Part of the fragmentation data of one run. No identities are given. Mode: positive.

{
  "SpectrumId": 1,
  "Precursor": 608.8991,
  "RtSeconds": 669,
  "peaks": [[135.003, 11], [138.087, 13], [158.963, 14], [197.976, 11], [200.952, 100], [213.127, 9], [224.970, 10], [226.952, 19], [235.182, 12], [236.992, 10], [237.105, 16], [265.966, 15], [268.947, 12], [270.983, 12], [281.275, 11], [294.936, 13], [298.063, 11], [302.218, 13], [308.897, 16], [336.930, 13], [338.974, 11], [464.858, 14]]
}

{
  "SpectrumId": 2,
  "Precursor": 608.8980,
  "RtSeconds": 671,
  "peaks": [[135.003, 7], [158.964, 7], [200.953, 100], [201.956, 7], [202.955, 7], [226.952, 21], [227.951, 7], [238.189, 10], [268.951, 9], [269.966, 9], [270.973, 8], [277.218, 9], [294.939, 7], [310.927, 8], [321.140, 10], [336.930, 10], [362.926, 8], [422.184, 7], [490.833, 9], [514.891, 8], [588.401, 7], [607.280, 9]]
}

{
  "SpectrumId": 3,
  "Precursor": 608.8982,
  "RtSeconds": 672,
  "peaks": [[129.986, 9], [132.992, 8], [135.004, 15], [136.011, 9], [158.987, 10], [200.953, 100], [206.892, 9], [218.916, 8], [226.953, 28], [227.950, 8], [236.129, 10], [270.977, 10], [283.260, 9], [294.952, 10], [306.907, 9], [331.167, 9], [336.925, 21], [386.276, 10], [406.891, 9], [408.145, 9], [447.293, 8], [471.347, 8]]
}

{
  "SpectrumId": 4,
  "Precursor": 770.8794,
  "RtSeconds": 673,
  "peaks": [[158.963, 13], [200.946, 12], [226.951, 100], [227.961, 10], [236.241, 6], [265.964, 8], [287.152, 6], [292.110, 6], [294.942, 24], [294.998, 6], [327.237, 6], [360.841, 6], [362.924, 36], [363.936, 8], [364.936, 7], [413.265, 6], [430.913, 39], [437.879, 7], [498.898, 13], [502.896, 7], [566.892, 8], [585.340, 6]]
}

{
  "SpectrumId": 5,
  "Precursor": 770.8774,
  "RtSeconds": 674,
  "peaks": [[158.964, 8], [162.997, 7], [200.952, 7], [226.952, 100], [227.953, 18], [285.940, 9], [289.169, 7], [294.941, 24], [331.156, 6], [362.230, 8], [362.927, 37], [363.956, 6], [404.915, 8], [412.017, 6], [430.915, 37], [447.928, 6], [453.365, 8], [498.908, 6], [532.867, 6], [566.927, 9], [575.283, 7], [702.843, 8]]
}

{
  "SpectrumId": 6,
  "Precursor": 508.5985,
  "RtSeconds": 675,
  "peaks": [[125.098, 59], [129.986, 57], [135.001, 52], [177.014, 93], [181.088, 100], [200.952, 51], [206.892, 48], [216.927, 52], [226.950, 77], [235.136, 51], [284.340, 83], [303.097, 61], [351.266, 54], [372.188, 62], [409.218, 42], [419.357, 43], [431.263, 55], [463.155, 45], [472.280, 99], [504.572, 46], [505.310, 67], [506.443, 59]]
}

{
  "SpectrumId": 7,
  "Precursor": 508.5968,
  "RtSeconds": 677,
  "peaks": [[150.933, 58], [151.127, 55], [158.969, 40], [167.005, 45], [226.952, 100], [227.160, 49], [231.179, 63], [235.093, 62], [264.131, 47], [270.316, 51], [282.310, 76], [285.109, 51], [292.254, 65], [298.060, 70], [337.148, 44], [354.054, 41], [371.155, 46], [373.183, 63], [489.308, 41], [505.302, 60], [506.282, 51], [506.336, 62]]
}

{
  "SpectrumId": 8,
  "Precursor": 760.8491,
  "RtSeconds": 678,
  "peaks": [[113.099, 10], [120.079, 16], [158.963, 20], [200.954, 14], [216.929, 10], [218.923, 10], [226.949, 100], [227.959, 10], [242.930, 10], [265.962, 11], [271.092, 10], [271.997, 11], [345.210, 10], [352.904, 18], [362.928, 26], [420.881, 13], [421.897, 14], [474.875, 11], [488.870, 11], [528.778, 11], [566.880, 13], [757.620, 11]]
}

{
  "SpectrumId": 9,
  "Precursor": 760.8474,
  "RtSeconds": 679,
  "peaks": [[120.994, 18], [137.113, 20], [158.965, 35], [200.949, 33], [216.918, 37], [218.921, 27], [218.968, 22], [226.951, 100], [227.959, 19], [265.967, 29], [294.934, 17], [310.915, 15], [336.922, 38], [349.913, 17], [352.901, 52], [353.904, 16], [354.893, 26], [420.887, 36], [430.903, 29], [465.209, 16], [505.865, 15], [628.884, 15]]
}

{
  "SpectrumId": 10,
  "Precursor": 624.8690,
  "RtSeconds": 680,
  "peaks": [[130.991, 13], [135.005, 13], [137.136, 18], [158.962, 19], [164.936, 14], [165.888, 17], [196.109, 13], [200.950, 47], [216.923, 100], [218.930, 20], [226.952, 75], [227.955, 17], [268.955, 13], [269.255, 14], [284.987, 17], [294.933, 21], [349.198, 14], [354.904, 15], [362.946, 15], [402.190, 17], [420.249, 13], [553.482, 14]]
}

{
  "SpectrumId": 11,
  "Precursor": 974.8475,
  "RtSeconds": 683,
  "peaks": [[158.960, 25], [226.950, 51], [227.948, 27], [228.954, 23], [269.128, 22], [302.220, 26], [311.922, 21], [316.055, 29], [336.927, 19], [362.926, 35], [369.185, 21], [430.917, 100], [431.927, 18], [498.896, 38], [566.886, 20], [566.937, 22], [616.601, 22], [634.880, 37], [634.941, 18], [637.863, 18], [643.399, 22], [702.907, 18]]
}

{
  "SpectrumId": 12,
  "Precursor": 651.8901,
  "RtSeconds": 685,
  "peaks": [[151.136, 15], [156.945, 17], [158.965, 25], [175.950, 21], [200.955, 18], [216.914, 11], [226.949, 100], [243.941, 28], [245.280, 12], [265.967, 14], [268.945, 19], [294.937, 42], [310.928, 30], [323.103, 12], [378.909, 12], [379.909, 12], [398.884, 13], [401.939, 16], [581.485, 12], [584.344, 12], [649.472, 12], [649.913, 11]]
}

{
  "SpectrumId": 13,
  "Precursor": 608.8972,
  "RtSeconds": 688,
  "peaks": [[135.002, 9], [158.968, 9], [193.084, 7], [200.868, 7], [200.953, 100], [201.956, 20], [226.953, 20], [235.133, 9], [265.963, 13], [268.949, 7], [293.136, 7], [336.926, 16], [341.169, 7], [375.259, 9], [378.907, 9], [384.881, 10], [393.301, 6], [403.362, 9], [404.926, 7], [408.241, 7], [473.142, 9], [515.906, 8]]
}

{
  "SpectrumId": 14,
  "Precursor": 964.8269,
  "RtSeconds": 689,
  "peaks": [[158.962, 19], [226.947, 100], [265.958, 20], [294.947, 15], [336.930, 21], [404.916, 14], [412.853, 15], [420.891, 27], [421.891, 31], [430.908, 33], [489.871, 17], [489.909, 17], [490.861, 21], [498.890, 24], [556.861, 30], [566.893, 15], [619.436, 15], [624.864, 22], [651.868, 17], [694.881, 15], [799.602, 17], [874.153, 16]]
}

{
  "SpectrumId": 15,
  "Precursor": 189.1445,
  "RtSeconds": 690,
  "peaks": [[106.062, 13], [107.083, 17], [119.068, 8], [120.080, 4], [124.080, 7], [132.078, 12], [134.095, 100], [134.121, 17], [134.885, 3], [135.098, 10], [146.094, 10], [147.102, 11], [148.110, 8], [149.120, 46], [150.119, 42], [151.011, 3], [158.094, 8], [159.089, 8], [160.111, 11], [173.107, 13], [174.119, 6], [175.131, 12]]
}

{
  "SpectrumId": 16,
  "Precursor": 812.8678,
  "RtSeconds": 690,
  "peaks": [[150.128, 100], [191.020, 19], [200.945, 18], [218.915, 17], [226.954, 39], [259.936, 18], [336.923, 20], [362.919, 35], [362.925, 32], [378.897, 18], [407.267, 20], [409.273, 19], [469.923, 18], [472.899, 25], [540.890, 24], [540.929, 23], [607.821, 24], [608.883, 48], [648.939, 17], [712.296, 19], [749.351, 21], [809.593, 18]]
}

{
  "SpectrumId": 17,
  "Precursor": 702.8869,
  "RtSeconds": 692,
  "peaks": [[158.964, 18], [226.951, 100], [227.955, 6], [228.958, 5], [232.895, 5], [250.884, 6], [265.967, 6], [294.938, 29], [295.946, 5], [296.947, 8], [362.925, 29], [363.929, 5], [430.914, 14], [434.272, 5], [442.875, 6], [614.498, 6], [633.453, 7], [636.302, 5], [664.181, 6], [692.800, 8], [697.213, 6], [700.585, 6]]
}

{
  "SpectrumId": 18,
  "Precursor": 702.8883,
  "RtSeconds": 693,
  "peaks": [[151.069, 6], [158.965, 12], [223.190, 5], [226.922, 6], [226.951, 100], [227.953, 9], [228.952, 10], [252.076, 5], [294.941, 23], [349.205, 4], [352.919, 4], [362.925, 25], [372.178, 5], [379.916, 5], [430.910, 13], [432.080, 5], [475.332, 4], [502.873, 5], [561.903, 5], [573.850, 5], [596.344, 5], [700.599, 6]]
}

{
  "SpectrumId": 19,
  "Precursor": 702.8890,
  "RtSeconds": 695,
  "peaks": [[132.987, 3], [158.963, 12], [195.101, 3], [214.990, 3], [226.951, 100], [227.952, 7], [228.963, 3], [265.960, 3], [270.972, 3], [294.939, 33], [297.032, 3], [305.102, 3], [362.925, 15], [362.970, 4], [363.928, 3], [427.842, 3], [430.919, 6], [445.323, 3], [449.891, 3], [566.915, 3], [570.867, 3], [629.526, 3]]
}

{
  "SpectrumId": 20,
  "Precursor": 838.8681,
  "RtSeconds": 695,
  "peaks": [[129.988, 9], [135.002, 11], [200.954, 10], [216.929, 11], [226.951, 82], [294.934, 21], [345.910, 9], [358.858, 9], [362.925, 87], [363.930, 9], [428.085, 10], [430.913, 100], [431.071, 9], [439.142, 13], [464.860, 10], [498.910, 23], [566.882, 28], [567.875, 10], [569.900, 10], [666.839, 21], [744.863, 11], [808.839, 12]]
}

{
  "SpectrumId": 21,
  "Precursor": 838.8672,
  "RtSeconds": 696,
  "peaks": [[107.965, 12], [135.002, 16], [158.963, 44], [170.960, 13], [200.954, 14], [218.921, 13], [226.950, 98], [227.955, 25], [294.938, 39], [359.002, 13], [362.926, 84], [363.927, 30], [369.898, 12], [374.983, 14], [430.914, 100], [431.913, 15], [498.901, 25], [499.893, 13], [540.654, 12], [566.889, 33], [566.949, 12], [584.873, 12]]
}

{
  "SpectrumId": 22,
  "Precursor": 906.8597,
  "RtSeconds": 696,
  "peaks": [[129.990, 14], [150.125, 11], [158.963, 31], [226.952, 63], [259.086, 11], [294.936, 20], [362.926, 49], [422.880, 16], [430.912, 100], [430.969, 13], [431.924, 20], [438.846, 13], [498.901, 40], [499.925, 13], [523.189, 12], [563.835, 14], [566.890, 39], [634.859, 13], [658.525, 11], [770.832, 12], [826.848, 12], [838.880, 20]]
}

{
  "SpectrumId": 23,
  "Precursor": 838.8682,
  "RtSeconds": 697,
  "peaks": [[90.978, 12], [158.966, 17], [161.021, 9], [173.088, 16], [174.085, 9], [226.953, 69], [265.968, 10], [294.937, 35], [328.915, 11], [334.260, 13], [336.962, 11], [354.910, 12], [362.927, 62], [363.922, 10], [410.960, 9], [430.913, 100], [431.934, 18], [498.897, 47], [499.908, 10], [557.904, 9], [566.884, 20], [633.816, 13]]
}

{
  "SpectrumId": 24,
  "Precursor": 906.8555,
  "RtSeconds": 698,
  "peaks": [[158.965, 20], [226.951, 57], [228.955, 9], [251.128, 10], [265.965, 9], [294.942, 8], [336.936, 9], [352.907, 12], [362.929, 26], [364.928, 12], [381.293, 9], [430.914, 100], [472.900, 10], [498.903, 17], [499.905, 9], [537.025, 11], [566.885, 15], [600.872, 9], [608.884, 10], [634.882, 18], [804.858, 9], [866.734, 9]]
}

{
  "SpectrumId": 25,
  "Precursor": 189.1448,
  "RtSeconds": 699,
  "peaks": [[91.059, 13], [105.067, 13], [118.963, 9], [128.963, 15], [131.074, 9], [132.069, 9], [134.097, 100], [135.104, 30], [135.176, 7], [145.084, 11], [146.095, 10], [147.091, 18], [148.114, 37], [149.119, 46], [150.126, 18], [158.098, 13], [159.108, 13], [160.118, 16], [173.106, 13], [174.123, 25], [175.098, 11], [189.142, 16]]
}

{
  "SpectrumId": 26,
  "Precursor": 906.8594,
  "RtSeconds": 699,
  "peaks": [[145.024, 18], [226.952, 80], [242.937, 18], [243.945, 29], [255.990, 20], [260.236, 18], [312.103, 23], [349.278, 23], [362.928, 69], [430.918, 100], [431.001, 21], [437.254, 23], [462.918, 18], [498.903, 81], [499.912, 23], [537.944, 21], [540.893, 19], [562.923, 21], [566.835, 23], [566.894, 59], [702.863, 37], [780.609, 20]]
}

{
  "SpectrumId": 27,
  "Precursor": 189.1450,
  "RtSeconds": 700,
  "peaks": [[93.070, 16], [119.069, 14], [120.968, 8], [134.097, 86], [135.061, 5], [135.099, 25], [136.106, 12], [145.089, 33], [146.097, 11], [148.115, 13], [149.118, 100], [150.124, 10], [156.077, 11], [158.097, 13], [159.082, 9], [159.102, 11], [160.114, 38], [173.107, 21], [174.121, 13], [175.129, 14], [187.137, 11], [189.141, 16]]
}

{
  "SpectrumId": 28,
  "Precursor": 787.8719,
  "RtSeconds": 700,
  "peaks": [[107.967, 17], [158.967, 20], [200.948, 22], [226.952, 100], [242.926, 28], [243.944, 47], [267.203, 18], [294.940, 23], [298.036, 20], [337.096, 22], [362.928, 39], [378.913, 20], [379.921, 37], [430.925, 19], [446.901, 23], [489.893, 18], [499.917, 19], [507.407, 18], [534.873, 19], [585.882, 17], [638.951, 20], [718.606, 18]]
}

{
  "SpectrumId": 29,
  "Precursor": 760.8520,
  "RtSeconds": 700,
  "peaks": [[158.960, 45], [216.922, 47], [218.922, 24], [226.953, 63], [244.956, 19], [265.954, 24], [284.904, 19], [294.972, 22], [326.893, 21], [336.930, 38], [352.897, 100], [353.908, 19], [354.907, 25], [362.922, 31], [380.957, 20], [404.918, 42], [420.893, 45], [430.918, 30], [489.900, 20], [508.847, 22], [634.778, 20], [637.855, 20]]
}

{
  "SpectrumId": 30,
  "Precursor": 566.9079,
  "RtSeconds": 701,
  "peaks": [[90.974, 6], [158.964, 57], [184.887, 6], [197.083, 7], [216.922, 6], [226.952, 100], [227.955, 6], [228.004, 5], [229.018, 6], [249.126, 5], [267.264, 6], [294.941, 6], [298.348, 6], [321.239, 5], [355.309, 5], [362.924, 6], [363.186, 6], [394.944, 8], [486.981, 5], [522.121, 6], [564.593, 12], [565.312, 8]]
}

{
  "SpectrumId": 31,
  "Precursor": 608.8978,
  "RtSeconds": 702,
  "peaks": [[129.991, 9], [135.007, 7], [136.011, 7], [158.969, 8], [174.934, 6], [200.951, 100], [201.962, 7], [226.948, 20], [243.939, 7], [270.986, 9], [294.924, 9], [298.939, 6], [305.183, 7], [333.954, 11], [336.926, 19], [338.094, 6], [339.178, 9], [382.408, 6], [396.412, 7], [403.189, 7], [447.907, 8], [570.434, 6]]
}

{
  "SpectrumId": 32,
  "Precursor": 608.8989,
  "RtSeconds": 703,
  "peaks": [[135.007, 10], [150.132, 11], [158.967, 33], [200.912, 8], [200.952, 100], [201.955, 9], [226.959, 14], [243.940, 13], [261.144, 8], [265.961, 15], [336.847, 9], [336.926, 35], [337.936, 9], [351.265, 12], [404.917, 8], [405.241, 9], [409.024, 10], [446.904, 9], [489.068, 9], [606.390, 11], [606.904, 11], [607.311, 16]]
}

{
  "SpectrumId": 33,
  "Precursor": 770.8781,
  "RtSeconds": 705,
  "peaks": [[158.966, 18], [172.976, 5], [221.104, 4], [225.075, 5], [226.952, 100], [230.962, 5], [283.010, 6], [294.939, 25], [319.217, 5], [336.929, 6], [362.927, 31], [362.978, 5], [380.036, 5], [421.905, 5], [430.919, 31], [431.955, 5], [496.444, 6], [502.872, 5], [696.812, 5], [707.565, 5], [743.722, 5], [769.345, 4]]
}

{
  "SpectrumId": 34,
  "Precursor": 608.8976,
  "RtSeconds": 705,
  "peaks": [[125.014, 8], [129.993, 12], [132.992, 12], [135.002, 12], [158.966, 14], [162.043, 12], [197.976, 8], [200.954, 100], [218.963, 10], [226.956, 24], [242.943, 10], [265.964, 11], [266.979, 8], [267.064, 11], [268.953, 9], [271.997, 8], [273.104, 12], [296.341, 9], [336.926, 16], [379.908, 9], [572.344, 10], [605.893, 9]]
}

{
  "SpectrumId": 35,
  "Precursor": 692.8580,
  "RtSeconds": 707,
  "peaks": [[158.966, 18], [161.010, 20], [193.075, 21], [200.950, 69], [216.923, 31], [218.918, 19], [218.971, 17], [226.949, 100], [243.947, 33], [245.080, 27], [283.035, 20], [284.913, 40], [294.948, 34], [328.073, 21], [351.124, 18], [352.899, 38], [363.936, 28], [404.921, 17], [418.240, 20], [420.888, 19], [430.917, 18], [502.874, 17]]
}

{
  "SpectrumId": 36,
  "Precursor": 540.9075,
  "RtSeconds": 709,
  "peaks": [[90.973, 19], [129.985, 27], [135.001, 13], [173.082, 16], [174.957, 16], [177.162, 13], [191.066, 13], [200.951, 100], [201.951, 13], [221.019, 15], [226.952, 14], [270.000, 14], [271.051, 14], [277.140, 17], [287.118, 17], [330.199, 18], [396.146, 15], [440.273, 16], [536.584, 15], [538.420, 13], [538.591, 21], [539.270, 14]]
}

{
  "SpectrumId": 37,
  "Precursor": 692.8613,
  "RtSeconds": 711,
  "peaks": [[158.966, 25], [185.982, 22], [200.954, 25], [216.925, 45], [226.950, 100], [243.940, 24], [286.950, 17], [294.941, 21], [336.925, 16], [337.933, 17], [352.893, 54], [353.017, 19], [353.906, 31], [355.178, 20], [381.098, 15], [414.136, 17], [417.911, 16], [430.895, 16], [472.900, 17], [474.930, 17], [484.805, 19], [624.833, 17]]
}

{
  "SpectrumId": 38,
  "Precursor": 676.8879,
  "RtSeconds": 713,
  "peaks": [[135.004, 21], [158.965, 11], [200.954, 100], [201.951, 11], [226.950, 25], [265.970, 12], [268.938, 29], [270.988, 13], [311.939, 12], [336.929, 37], [362.928, 13], [369.910, 9], [384.887, 10], [404.920, 18], [428.848, 10], [446.926, 9], [515.878, 9], [562.411, 10], [582.855, 12], [607.514, 10], [642.447, 12], [673.421, 9]]
}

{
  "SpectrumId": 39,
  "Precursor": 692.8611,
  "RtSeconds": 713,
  "peaks": [[216.928, 28], [218.917, 13], [226.953, 100], [228.959, 26], [237.110, 18], [284.931, 16], [294.940, 34], [335.223, 14], [336.932, 17], [352.901, 17], [353.901, 15], [362.913, 15], [366.092, 13], [418.045, 15], [420.890, 15], [434.886, 15], [453.327, 18], [466.209, 13], [479.251, 13], [502.870, 14], [578.361, 15], [689.427, 14]]
}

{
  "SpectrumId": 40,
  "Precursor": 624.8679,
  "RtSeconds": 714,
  "peaks": [[158.974, 17], [200.952, 43], [216.927, 15], [217.944, 17], [218.917, 29], [226.952, 100], [280.899, 14], [283.249, 12], [285.185, 13], [286.912, 16], [294.947, 12], [304.931, 14], [308.955, 15], [325.996, 13], [336.931, 20], [340.359, 22], [352.897, 13], [353.095, 16], [355.151, 17], [362.923, 13], [621.425, 13], [622.974, 12]]
}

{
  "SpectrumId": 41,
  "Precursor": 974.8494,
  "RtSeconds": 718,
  "peaks": [[158.961, 16], [226.950, 64], [270.981, 19], [294.931, 16], [352.888, 27], [362.922, 32], [363.936, 16], [396.858, 25], [430.913, 100], [431.909, 21], [472.926, 23], [498.894, 47], [499.904, 18], [501.899, 18], [515.879, 17], [540.892, 16], [566.886, 45], [567.891, 21], [611.528, 16], [634.880, 40], [702.845, 18], [971.732, 21]]
}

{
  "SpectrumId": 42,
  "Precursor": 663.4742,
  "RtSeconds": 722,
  "peaks": [[174.946, 15], [200.950, 13], [226.953, 50], [235.040, 16], [292.025, 15], [298.151, 12], [301.217, 13], [352.893, 15], [371.039, 13], [420.893, 12], [439.203, 15], [440.206, 14], [495.263, 59], [496.266, 31], [539.876, 18], [551.331, 71], [552.321, 41], [553.329, 18], [607.391, 100], [608.388, 27], [610.422, 14], [659.454, 12]]
}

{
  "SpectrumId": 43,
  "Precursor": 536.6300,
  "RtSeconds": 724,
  "peaks": [[129.985, 74], [158.964, 86], [165.063, 64], [197.974, 84], [198.959, 59], [200.950, 67], [218.918, 39], [226.959, 38], [230.922, 44], [251.114, 59], [284.289, 48], [286.916, 34], [289.209, 51], [297.070, 41], [319.795, 49], [321.249, 47], [363.777, 40], [391.293, 39], [406.881, 35], [487.832, 42], [534.328, 100], [534.576, 51]]
}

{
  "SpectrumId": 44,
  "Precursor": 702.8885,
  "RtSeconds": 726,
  "peaks": [[128.948, 4], [158.964, 14], [159.003, 4], [226.892, 3], [226.950, 100], [227.952, 7], [228.954, 3], [294.936, 15], [360.911, 4], [362.924, 32], [409.868, 4], [430.216, 4], [430.917, 14], [431.906, 3], [447.892, 4], [553.888, 5], [587.849, 3], [590.148, 4], [592.854, 5], [634.387, 4], [699.669, 4], [700.561, 4]]
}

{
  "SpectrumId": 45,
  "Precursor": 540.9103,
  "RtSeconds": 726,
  "peaks": [[132.986, 13], [135.006, 34], [158.966, 16], [159.963, 14], [200.953, 100], [201.962, 14], [202.953, 13], [226.943, 12], [227.081, 17], [243.946, 14], [265.960, 12], [266.983, 13], [294.936, 14], [344.220, 12], [348.178, 14], [399.229, 14], [401.279, 17], [413.239, 16], [444.810, 13], [471.339, 12], [537.619, 26], [538.596, 25]]
}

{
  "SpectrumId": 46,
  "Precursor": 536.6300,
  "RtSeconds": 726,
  "peaks": [[129.983, 64], [160.972, 49], [200.958, 100], [233.112, 69], [256.279, 60], [264.925, 48], [267.090, 60], [270.281, 64], [273.079, 77], [277.033, 55], [284.327, 64], [298.350, 50], [341.158, 56], [349.107, 49], [397.802, 50], [408.773, 49], [424.837, 59], [426.817, 58], [449.278, 60], [475.435, 52], [496.395, 69], [534.588, 51]]
}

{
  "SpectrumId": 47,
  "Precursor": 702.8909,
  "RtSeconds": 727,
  "peaks": [[90.971, 3], [158.962, 6], [197.969, 3], [226.951, 100], [227.950, 7], [228.936, 4], [243.952, 4], [294.938, 19], [331.157, 4], [362.921, 15], [363.932, 7], [363.984, 3], [391.905, 3], [391.933, 3], [393.297, 4], [404.911, 4], [430.917, 5], [430.969, 4], [446.892, 4], [450.878, 4], [498.921, 3], [519.044, 3]]
}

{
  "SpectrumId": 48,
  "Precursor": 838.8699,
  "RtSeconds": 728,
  "peaks": [[158.965, 13], [159.971, 8], [173.076, 9], [226.951, 62], [294.936, 16], [317.048, 8], [362.926, 54], [363.922, 14], [409.106, 8], [430.911, 100], [431.904, 10], [461.197, 8], [472.910, 9], [478.852, 8], [498.901, 19], [499.899, 8], [500.894, 8], [566.879, 14], [566.920, 11], [660.955, 10], [770.842, 8], [835.220, 9]]
}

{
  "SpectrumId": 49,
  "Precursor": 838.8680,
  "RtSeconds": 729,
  "peaks": [[173.070, 8], [174.950, 7], [175.131, 7], [201.969, 8], [207.098, 7], [226.954, 100], [240.177, 7], [294.940, 29], [362.925, 30], [363.932, 11], [430.914, 61], [431.892, 8], [431.921, 13], [436.865, 7], [498.902, 16], [502.885, 7], [566.881, 9], [568.896, 7], [600.861, 8], [767.639, 7], [770.608, 7], [770.829, 7]]
}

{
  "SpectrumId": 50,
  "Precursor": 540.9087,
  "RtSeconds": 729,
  "peaks": [[132.984, 18], [135.003, 18], [154.067, 18], [158.963, 16], [175.034, 16], [198.982, 16], [200.953, 100], [204.070, 22], [226.953, 10], [253.147, 17], [263.123, 19], [265.981, 11], [336.936, 17], [361.228, 18], [399.900, 13], [408.208, 11], [485.902, 10], [493.220, 11], [537.614, 11], [538.597, 27], [538.621, 8], [538.628, 14]]
}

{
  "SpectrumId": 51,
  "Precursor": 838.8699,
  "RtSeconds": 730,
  "peaks": [[158.965, 21], [173.080, 12], [226.954, 100], [226.995, 10], [294.937, 20], [295.952, 10], [310.923, 10], [317.198, 11], [352.906, 10], [362.931, 84], [404.933, 10], [430.918, 77], [431.926, 23], [451.877, 10], [498.905, 29], [506.889, 11], [566.898, 13], [573.317, 10], [634.873, 14], [651.882, 11], [835.501, 9], [836.617, 10]]
}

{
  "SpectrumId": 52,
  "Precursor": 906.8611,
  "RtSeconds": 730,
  "peaks": [[90.976, 11], [150.128, 9], [158.965, 19], [189.046, 10], [200.959, 10], [215.059, 10], [226.951, 42], [282.265, 9], [294.942, 24], [362.928, 47], [363.933, 15], [420.880, 9], [430.915, 100], [447.926, 12], [491.438, 11], [498.908, 47], [566.889, 12], [567.925, 11], [641.860, 9], [702.854, 16], [769.877, 9], [903.797, 11]]
}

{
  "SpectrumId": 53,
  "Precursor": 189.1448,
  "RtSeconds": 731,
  "peaks": [[91.054, 9], [100.073, 10], [107.072, 10], [119.074, 9], [121.086, 9], [134.096, 100], [135.104, 17], [145.089, 9], [146.079, 8], [146.098, 9], [148.109, 10], [149.119, 59], [150.121, 15], [150.145, 10], [159.103, 10], [160.111, 11], [172.114, 9], [173.108, 11], [174.124, 9], [175.116, 10]]
}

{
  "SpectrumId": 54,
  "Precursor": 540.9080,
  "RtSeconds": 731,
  "peaks": [[129.986, 15], [135.008, 14], [158.963, 37], [173.076, 16], [197.976, 11], [200.953, 100], [202.956, 14], [217.218, 10], [226.952, 10], [235.103, 10], [265.959, 10], [270.981, 11], [271.057, 12], [300.302, 11], [301.313, 13], [310.166, 12], [329.035, 16], [339.169, 14], [350.209, 10], [536.612, 11], [537.620, 9], [538.619, 20]]
}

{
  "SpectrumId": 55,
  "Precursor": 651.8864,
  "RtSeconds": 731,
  "peaks": [[151.068, 17], [158.965, 54], [216.916, 13], [226.953, 100], [227.961, 16], [240.974, 18], [242.927, 13], [242.962, 18], [243.073, 13], [252.876, 18], [261.947, 14], [264.925, 13], [265.966, 14], [310.008, 13], [311.926, 14], [312.300, 13], [336.933, 14], [379.916, 13], [380.914, 16], [401.930, 15], [430.918, 17], [649.427, 22]]
}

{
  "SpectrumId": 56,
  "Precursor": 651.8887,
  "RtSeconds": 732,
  "peaks": [[107.963, 17], [135.001, 16], [158.966, 21], [200.957, 18], [216.951, 16], [218.928, 19], [226.951, 100], [242.927, 14], [243.169, 15], [243.944, 53], [247.008, 22], [294.944, 14], [335.218, 14], [336.920, 16], [336.962, 19], [363.289, 14], [377.023, 18], [381.213, 19], [396.878, 15], [434.905, 15], [519.258, 15], [649.551, 18]]
}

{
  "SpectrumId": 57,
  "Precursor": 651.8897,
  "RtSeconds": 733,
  "peaks": [[90.975, 23], [107.967, 19], [128.951, 14], [158.965, 41], [226.952, 100], [227.955, 18], [231.149, 19], [240.994, 19], [243.943, 35], [244.971, 19], [246.003, 13], [309.989, 19], [335.767, 14], [336.918, 17], [357.940, 17], [362.925, 20], [400.890, 15], [420.894, 17], [470.158, 14], [648.428, 13], [649.401, 16], [649.533, 25]]
}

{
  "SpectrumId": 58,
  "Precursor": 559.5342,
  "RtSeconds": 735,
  "peaks": [[158.963, 23], [183.094, 24], [200.950, 100], [216.929, 42], [218.914, 23], [225.256, 21], [226.950, 37], [236.134, 20], [237.135, 21], [270.979, 21], [294.931, 23], [295.217, 18], [353.922, 17], [385.172, 19], [388.880, 17], [423.229, 19], [441.841, 21], [495.227, 18], [499.021, 18], [501.273, 19], [557.493, 20], [557.578, 17]]
}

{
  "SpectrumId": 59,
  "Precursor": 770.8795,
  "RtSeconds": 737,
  "peaks": [[158.965, 19], [174.949, 7], [200.957, 7], [225.068, 9], [226.951, 100], [228.960, 8], [294.941, 26], [295.946, 6], [296.943, 6], [353.907, 6], [362.926, 48], [364.939, 8], [366.012, 8], [396.927, 7], [404.901, 6], [420.886, 7], [430.910, 29], [430.969, 6], [431.932, 7], [432.915, 10], [566.890, 15], [767.581, 6]]
}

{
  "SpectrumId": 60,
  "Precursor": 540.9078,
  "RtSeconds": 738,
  "peaks": [[90.979, 15], [111.078, 10], [129.990, 14], [158.962, 17], [199.982, 22], [200.953, 100], [201.186, 10], [226.953, 12], [230.054, 13], [251.124, 19], [266.978, 13], [270.079, 11], [298.908, 13], [348.262, 19], [515.859, 12], [520.585, 16], [526.427, 10], [537.609, 16], [538.274, 16], [538.357, 10], [538.605, 20], [539.345, 15]]
}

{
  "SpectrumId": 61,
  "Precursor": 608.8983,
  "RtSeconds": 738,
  "peaks": [[129.997, 10], [135.006, 10], [158.971, 12], [200.952, 100], [201.963, 11], [202.960, 9], [205.123, 10], [208.891, 10], [226.950, 18], [268.936, 16], [270.988, 25], [317.210, 8], [331.159, 10], [336.922, 25], [338.943, 8], [355.088, 10], [373.071, 9], [378.917, 10], [379.153, 10], [411.164, 8], [558.824, 11], [607.348, 11]]
}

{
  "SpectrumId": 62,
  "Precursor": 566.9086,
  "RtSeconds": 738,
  "peaks": [[90.975, 5], [126.876, 4], [158.964, 49], [159.964, 6], [161.106, 4], [191.100, 5], [217.942, 5], [226.952, 100], [227.199, 5], [227.956, 9], [228.958, 4], [229.050, 4], [267.277, 4], [271.130, 4], [294.941, 10], [303.166, 4], [314.345, 6], [315.910, 5], [336.931, 5], [345.241, 6], [395.177, 7], [500.294, 4]]
}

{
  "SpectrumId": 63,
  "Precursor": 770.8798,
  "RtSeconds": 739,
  "peaks": [[150.125, 13], [158.962, 14], [226.951, 62], [229.735, 9], [237.114, 9], [270.970, 9], [275.176, 9], [291.964, 10], [294.942, 14], [362.926, 74], [363.931, 9], [430.915, 100], [431.914, 12], [432.912, 10], [432.996, 10], [498.284, 9], [498.900, 63], [566.888, 15], [598.847, 11], [634.877, 26], [702.864, 10], [767.664, 13]]
}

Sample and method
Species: Acropora yongei
Acquired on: maXis
Preparation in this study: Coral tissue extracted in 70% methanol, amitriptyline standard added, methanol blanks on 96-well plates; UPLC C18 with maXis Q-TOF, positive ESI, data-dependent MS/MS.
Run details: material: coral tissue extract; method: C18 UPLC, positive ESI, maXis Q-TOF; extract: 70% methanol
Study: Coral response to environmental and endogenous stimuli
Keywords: coral, bleaching, growth, ontogeny
Repository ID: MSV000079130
